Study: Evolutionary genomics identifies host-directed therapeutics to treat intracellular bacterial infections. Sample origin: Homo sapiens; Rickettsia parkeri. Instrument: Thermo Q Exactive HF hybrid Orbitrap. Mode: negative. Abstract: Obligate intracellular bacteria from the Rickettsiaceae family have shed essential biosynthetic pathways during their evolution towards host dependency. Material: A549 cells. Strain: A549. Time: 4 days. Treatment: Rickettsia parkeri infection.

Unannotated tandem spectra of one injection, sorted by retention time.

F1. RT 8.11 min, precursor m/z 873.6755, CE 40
m/z | интенсивность
---: | ---:
61.9870 | 8637
68.9949 | 437
78.9578 | 9999
168.0425 | 2276
301.7941 | 607
799.6716 | 354
813.6853 | 4321

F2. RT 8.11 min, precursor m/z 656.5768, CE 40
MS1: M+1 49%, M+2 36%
m/z | интенсивность
---: | ---:
53.1460 | 5327
59.8095 | 6318
70.5044 | 6274
77.6826 | 6010
101.8328 | 6464
109.1073 | 5790
120.5680 | 6205
157.6277 | 6454
170.6649 | 6523
290.9565 | 6352
301.7812 | 9999

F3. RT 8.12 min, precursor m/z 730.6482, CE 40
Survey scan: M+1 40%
m/z | интенсивность
---: | ---:
83.0239 | 9999
301.7866 | 419

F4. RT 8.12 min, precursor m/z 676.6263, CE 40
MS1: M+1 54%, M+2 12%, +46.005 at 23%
m/z | интенсивность
---: | ---:
61.9873 | 6122
102.9943 | 1507
161.8014 | 1787
301.7850 | 9999
529.7038 | 1523
676.6278 | 4907

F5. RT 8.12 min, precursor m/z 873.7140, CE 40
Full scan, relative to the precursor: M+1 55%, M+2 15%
m/z | интенсивность
---: | ---:
61.9870 | 3249
68.9948 | 408
78.9578 | 9999
168.0423 | 2505
799.6710 | 460
813.6851 | 4714

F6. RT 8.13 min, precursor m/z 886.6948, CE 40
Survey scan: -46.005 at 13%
m/z | интенсивность
---: | ---:
61.9873 | 2719
78.9579 | 5078
198.8442 | 1712
281.2486 | 4502
301.7926 | 8119
337.3127 | 6933
342.8211 | 1824
365.3453 | 9037
486.8379 | 1723
812.6505 | 9999
840.6863 | 2312

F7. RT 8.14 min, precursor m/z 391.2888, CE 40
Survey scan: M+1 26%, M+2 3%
m/z | интенсивность
---: | ---:
59.0125 | 9999

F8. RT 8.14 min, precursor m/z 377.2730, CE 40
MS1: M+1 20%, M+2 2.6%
m/z | интенсивность
---: | ---:
54.7586 | 3613
62.9802 | 3254
75.2501 | 3589
82.3981 | 3469
82.5320 | 3540
106.8105 | 3318
154.3295 | 3479
169.7142 | 3283
301.7696 | 8261
301.8116 | 9999

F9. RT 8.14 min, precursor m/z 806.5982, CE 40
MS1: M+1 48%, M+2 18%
m/z | интенсивность
---: | ---:
66.0523 | 315
100.9324 | 433
115.9196 | 9999
158.9747 | 2553
183.8920 | 308
215.7872 | 350
251.9663 | 376
301.7804 | 762
301.8155 | 365
423.6770 | 304

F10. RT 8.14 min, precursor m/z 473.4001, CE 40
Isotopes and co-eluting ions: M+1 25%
m/z | интенсивность
---: | ---:
151.1879 | 590
184.9936 | 566
301.7872 | 1236
473.3994 | 9999

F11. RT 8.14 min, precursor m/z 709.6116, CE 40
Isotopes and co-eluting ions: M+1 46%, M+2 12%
m/z | интенсивность
---: | ---:
61.9870 | 9999

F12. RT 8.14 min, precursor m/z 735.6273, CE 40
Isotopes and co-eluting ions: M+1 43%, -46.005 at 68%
m/z | интенсивность
---: | ---:
61.9870 | 9999
88.0028 | 872
301.8092 | 373

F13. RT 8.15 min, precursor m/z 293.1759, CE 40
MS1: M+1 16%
m/z | интенсивность
---: | ---:
71.0126 | 525
96.9589 | 1007
136.0885 | 1575
177.0905 | 626
192.1146 | 2098
193.1591 | 3808
205.1225 | 486
220.1462 | 4956
221.1543 | 9999
236.1049 | 6352
249.1856 | 1420
293.1766 | 3769

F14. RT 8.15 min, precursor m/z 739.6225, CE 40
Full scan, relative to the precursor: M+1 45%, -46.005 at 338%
m/z | интенсивность
---: | ---:
61.9871 | 9999
261.7988 | 343
301.7624 | 632
301.8032 | 1753
333.1551 | 317
373.4001 | 355

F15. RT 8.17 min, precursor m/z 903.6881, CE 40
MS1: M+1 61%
m/z | интенсивность
---: | ---:
70.9610 | 2058
78.9578 | 9999
115.1193 | 2522
131.9529 | 2025
168.0422 | 2863
204.9804 | 2289
227.9084 | 2092
301.7796 | 2827
371.9123 | 2541
843.6938 | 6650

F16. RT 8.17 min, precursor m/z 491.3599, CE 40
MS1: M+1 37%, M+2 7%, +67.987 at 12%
m/z | интенсивность
---: | ---:
52.3442 | 1844
54.4106 | 1681
84.7922 | 1810
119.1230 | 1911
262.6759 | 2057
301.7958 | 9999
470.9497 | 2201

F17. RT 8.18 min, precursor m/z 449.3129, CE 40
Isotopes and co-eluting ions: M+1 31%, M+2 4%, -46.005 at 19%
m/z | интенсивность
---: | ---:
83.7233 | 2003
103.5831 | 1972
108.5592 | 1776
131.0862 | 1772
146.8022 | 1820
162.6237 | 1924
219.3988 | 1682
278.9109 | 1938
301.7842 | 9999

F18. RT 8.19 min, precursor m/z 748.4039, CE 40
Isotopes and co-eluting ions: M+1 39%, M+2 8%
m/z | интенсивность
---: | ---:
423.4207 | 9999
748.4020 | 3737

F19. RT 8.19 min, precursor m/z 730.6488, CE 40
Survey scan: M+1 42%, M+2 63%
m/z | интенсивность
---: | ---:
56.1237 | 439
83.0238 | 9999
94.3196 | 468
98.5605 | 395
115.9721 | 476
301.7951 | 981

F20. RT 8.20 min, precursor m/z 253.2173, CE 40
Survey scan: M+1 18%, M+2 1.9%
m/z | интенсивность
---: | ---:
185.1187 | 122
253.2172 | 9999

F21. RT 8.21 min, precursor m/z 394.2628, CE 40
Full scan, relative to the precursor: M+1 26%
m/z | интенсивность
---: | ---:
61.9870 | 9999
91.9922 | 1328
166.9854 | 1288
301.7960 | 1828

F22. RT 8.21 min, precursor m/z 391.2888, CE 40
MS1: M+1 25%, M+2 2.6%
m/z | интенсивность
---: | ---:
59.0126 | 9999

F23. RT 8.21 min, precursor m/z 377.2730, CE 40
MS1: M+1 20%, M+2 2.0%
m/z | интенсивность
---: | ---:
52.2727 | 3913
83.1081 | 3737
171.4887 | 3906
301.8015 | 9999
345.0234 | 4650

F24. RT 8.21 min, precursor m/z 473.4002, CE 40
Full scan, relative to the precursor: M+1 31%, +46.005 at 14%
m/z | интенсивность
---: | ---:
61.9872 | 982
128.0643 | 632
301.7685 | 1295
301.8080 | 1205
402.0479 | 736
473.4004 | 9999

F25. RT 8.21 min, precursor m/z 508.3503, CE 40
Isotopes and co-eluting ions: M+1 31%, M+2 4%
m/z | интенсивность
---: | ---:
59.0128 | 3911
61.9872 | 9999
301.7987 | 4089
416.4603 | 3318

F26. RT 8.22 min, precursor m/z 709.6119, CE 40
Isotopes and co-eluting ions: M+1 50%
m/z | интенсивность
---: | ---:
61.9870 | 9999
301.7776 | 330

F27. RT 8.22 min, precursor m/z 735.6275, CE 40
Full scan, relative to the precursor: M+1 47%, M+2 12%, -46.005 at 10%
m/z | интенсивность
---: | ---:
61.9871 | 9999

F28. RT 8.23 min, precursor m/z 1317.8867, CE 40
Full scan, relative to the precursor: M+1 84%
m/z | интенсивность
---: | ---:
96.9690 | 674
140.8358 | 354
152.9945 | 4133
199.1703 | 519
227.2017 | 4013
253.2174 | 9999
301.7740 | 949
301.8134 | 889
363.1950 | 579
381.2043 | 438
389.2064 | 1872
617.4191 | 2851
643.4352 | 2907
1305.0060 | 445
1317.8868 | 8202

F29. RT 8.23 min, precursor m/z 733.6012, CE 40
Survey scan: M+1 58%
m/z | интенсивность
---: | ---:
59.0125 | 9999
83.0239 | 1146
140.9701 | 468
160.0933 | 504
249.7330 | 601
301.7861 | 652
419.4128 | 820
429.8469 | 490
673.6337 | 2817

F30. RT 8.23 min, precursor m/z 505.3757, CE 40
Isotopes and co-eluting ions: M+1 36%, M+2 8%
m/z | интенсивность
---: | ---:
59.0126 | 9999
173.2092 | 328
296.0215 | 330
301.7855 | 1650
445.3518 | 576

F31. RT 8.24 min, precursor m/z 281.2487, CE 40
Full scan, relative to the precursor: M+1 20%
m/z | интенсивность
---: | ---:
70.3144 | 103
281.2485 | 9999

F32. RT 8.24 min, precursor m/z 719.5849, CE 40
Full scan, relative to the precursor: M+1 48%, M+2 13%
m/z | интенсивность
---: | ---:
59.9827 | 3371
61.9870 | 9999
275.2937 | 4487
301.7823 | 7382

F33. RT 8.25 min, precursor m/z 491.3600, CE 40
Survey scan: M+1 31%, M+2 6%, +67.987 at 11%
m/z | интенсивность
---: | ---:
169.0331 | 4760
301.7731 | 9999
301.8125 | 8080
340.2754 | 5434
405.4548 | 4968

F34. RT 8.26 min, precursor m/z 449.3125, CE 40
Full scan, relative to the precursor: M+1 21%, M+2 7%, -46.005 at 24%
m/z | интенсивность
---: | ---:
58.1813 | 2042
69.6146 | 2033
81.6159 | 2069
146.5683 | 2207
301.7788 | 9999

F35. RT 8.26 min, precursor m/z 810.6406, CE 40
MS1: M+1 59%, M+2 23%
m/z | интенсивность
---: | ---:
78.9579 | 3396
83.0241 | 1338
219.2729 | 970
255.9323 | 1025
301.8055 | 3540
363.3289 | 1577
365.3422 | 7245
391.3582 | 9999
400.2220 | 1076
457.9042 | 1056
542.6268 | 939
810.6417 | 4226

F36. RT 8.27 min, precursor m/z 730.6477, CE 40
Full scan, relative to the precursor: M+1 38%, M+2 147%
m/z | интенсивность
---: | ---:
61.9871 | 2688
83.0239 | 9999
87.9654 | 470
190.0588 | 493
249.7856 | 588
301.7951 | 738
317.3488 | 704

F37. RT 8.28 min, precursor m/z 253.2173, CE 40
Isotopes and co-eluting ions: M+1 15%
m/z | интенсивность
---: | ---:
103.8913 | 133
253.2173 | 9999

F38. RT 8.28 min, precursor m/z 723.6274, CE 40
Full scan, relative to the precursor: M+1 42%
m/z | интенсивность
---: | ---:
61.9870 | 9999
301.7784 | 1339

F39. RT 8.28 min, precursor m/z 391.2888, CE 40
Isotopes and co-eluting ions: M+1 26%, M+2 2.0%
m/z | интенсивность
---: | ---:
59.0125 | 9999

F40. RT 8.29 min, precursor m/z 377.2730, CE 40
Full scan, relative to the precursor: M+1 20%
m/z | интенсивность
---: | ---:
58.0329 | 5043
62.0114 | 4404
242.0011 | 5185
264.9843 | 5209
301.7780 | 9999
301.8112 | 7123

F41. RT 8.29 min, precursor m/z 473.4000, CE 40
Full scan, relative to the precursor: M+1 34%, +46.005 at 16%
m/z | интенсивность
---: | ---:
66.0138 | 534
124.1413 | 569
181.9699 | 715
301.7837 | 2578
454.7713 | 604
473.3993 | 9999

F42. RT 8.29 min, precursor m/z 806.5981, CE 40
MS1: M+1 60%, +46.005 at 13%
m/z | интенсивность
---: | ---:
87.9051 | 463
88.0033 | 478
100.9319 | 445
115.9194 | 9999
158.9743 | 3423
789.2274 | 533

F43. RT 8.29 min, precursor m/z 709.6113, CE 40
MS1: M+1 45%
m/z | интенсивность
---: | ---:
61.9870 | 9999

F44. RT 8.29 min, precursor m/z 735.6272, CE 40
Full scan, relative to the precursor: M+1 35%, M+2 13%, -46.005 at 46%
m/z | интенсивность
---: | ---:
61.9870 | 9999
88.0029 | 663
301.7730 | 320
301.8126 | 359

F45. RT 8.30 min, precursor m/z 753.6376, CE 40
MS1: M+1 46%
m/z | интенсивность
---: | ---:
61.9870 | 9999

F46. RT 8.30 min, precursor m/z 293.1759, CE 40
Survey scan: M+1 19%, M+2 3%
m/z | интенсивность
---: | ---:
71.0126 | 822
79.9561 | 382
96.9588 | 1672
136.0881 | 1805
164.0840 | 450
177.0914 | 543
192.1145 | 2081
193.1590 | 4218
205.1229 | 926
220.1465 | 4541
221.1542 | 9999
236.1050 | 7367
249.1863 | 1774
274.8806 | 347
293.1766 | 3938

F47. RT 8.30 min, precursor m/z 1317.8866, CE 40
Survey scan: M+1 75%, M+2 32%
m/z | интенсивность
---: | ---:
96.9683 | 655
152.9949 | 5351
212.2708 | 576
225.1871 | 528
227.2013 | 4621
253.2173 | 9999
281.2476 | 611
301.8064 | 1525
363.1945 | 584
389.2109 | 2495
403.4980 | 427
407.2187 | 548
409.7556 | 472
435.4812 | 455
617.4191 | 2641
643.4341 | 3174
670.6351 | 542
1200.3750 | 489
1226.6796 | 498
1317.8889 | 8080

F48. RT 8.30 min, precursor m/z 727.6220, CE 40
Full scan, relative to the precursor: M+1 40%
m/z | интенсивность
---: | ---:
61.9870 | 9999

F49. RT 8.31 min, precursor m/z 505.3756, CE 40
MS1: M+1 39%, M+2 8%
m/z | интенсивность
---: | ---:
59.0125 | 9999
301.7989 | 1205
445.3524 | 752

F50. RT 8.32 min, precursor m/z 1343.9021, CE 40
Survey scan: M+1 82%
m/z | интенсивность
---: | ---:
96.9681 | 324
152.9947 | 3593
227.2012 | 308
253.2171 | 9999
279.2331 | 348
389.2099 | 1905
407.2212 | 589
643.4348 | 4328
699.4653 | 374
779.4233 | 479
1343.9001 | 5869

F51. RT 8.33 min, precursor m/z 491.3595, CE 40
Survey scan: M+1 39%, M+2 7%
m/z | интенсивность
---: | ---:
53.7964 | 4292
70.9533 | 5082
110.7018 | 4611
129.3238 | 5297
141.5793 | 4777
273.9571 | 4870
301.7836 | 9999

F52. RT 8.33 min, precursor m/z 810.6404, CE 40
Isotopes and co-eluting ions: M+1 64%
m/z | интенсивность
---: | ---:
78.9504 | 977
78.9581 | 3442
93.1268 | 840
129.8655 | 914
140.0110 | 1011
246.1476 | 978
281.2488 | 1031
301.7687 | 2033
301.8082 | 2315
337.3082 | 1188
363.3266 | 9999
365.3414 | 7831
391.3598 | 4199
449.5234 | 926
561.6934 | 1133
810.6381 | 4077

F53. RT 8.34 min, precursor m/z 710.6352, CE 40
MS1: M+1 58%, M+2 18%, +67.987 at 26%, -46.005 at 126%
m/z | интенсивность
---: | ---:
61.9870 | 9999
237.2224 | 329
266.2478 | 363
301.7675 | 300
301.8077 | 314
337.3483 | 1451
365.3410 | 313
408.3810 | 314
424.3779 | 328
664.6247 | 8871

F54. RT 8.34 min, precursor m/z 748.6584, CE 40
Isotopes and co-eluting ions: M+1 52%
m/z | интенсивность
---: | ---:
68.9945 | 948
83.0238 | 9999
112.9842 | 723
301.7801 | 853

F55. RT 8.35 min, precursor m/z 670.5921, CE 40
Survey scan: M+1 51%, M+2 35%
m/z | интенсивность
---: | ---:
61.0869 | 7406
256.9459 | 8876
301.7853 | 9999
316.3665 | 8466
318.0643 | 8432
331.8107 | 8495
583.2366 | 8759

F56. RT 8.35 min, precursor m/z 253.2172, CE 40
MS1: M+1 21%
m/z | интенсивность
---: | ---:
66.9884 | 157
253.2171 | 9999

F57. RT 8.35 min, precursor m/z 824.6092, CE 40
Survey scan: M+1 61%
m/z | интенсивность
---: | ---:
59.0124 | 460
61.9871 | 853
99.9246 | 382
100.9325 | 453
115.9195 | 9999
116.9275 | 377
158.9743 | 3227
301.8028 | 785

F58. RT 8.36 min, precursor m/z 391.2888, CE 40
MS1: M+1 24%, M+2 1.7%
m/z | интенсивность
---: | ---:
59.0125 | 9999

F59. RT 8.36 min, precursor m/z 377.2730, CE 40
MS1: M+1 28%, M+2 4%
m/z | интенсивность
---: | ---:
74.1276 | 6699
77.1256 | 6718
77.6183 | 7187
107.4496 | 7358
123.0840 | 9999
197.2261 | 7665
217.6433 | 8119

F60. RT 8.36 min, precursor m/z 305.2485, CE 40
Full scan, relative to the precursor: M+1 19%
m/z | интенсивность
---: | ---:
59.0127 | 696
301.7945 | 2734
305.2487 | 9999
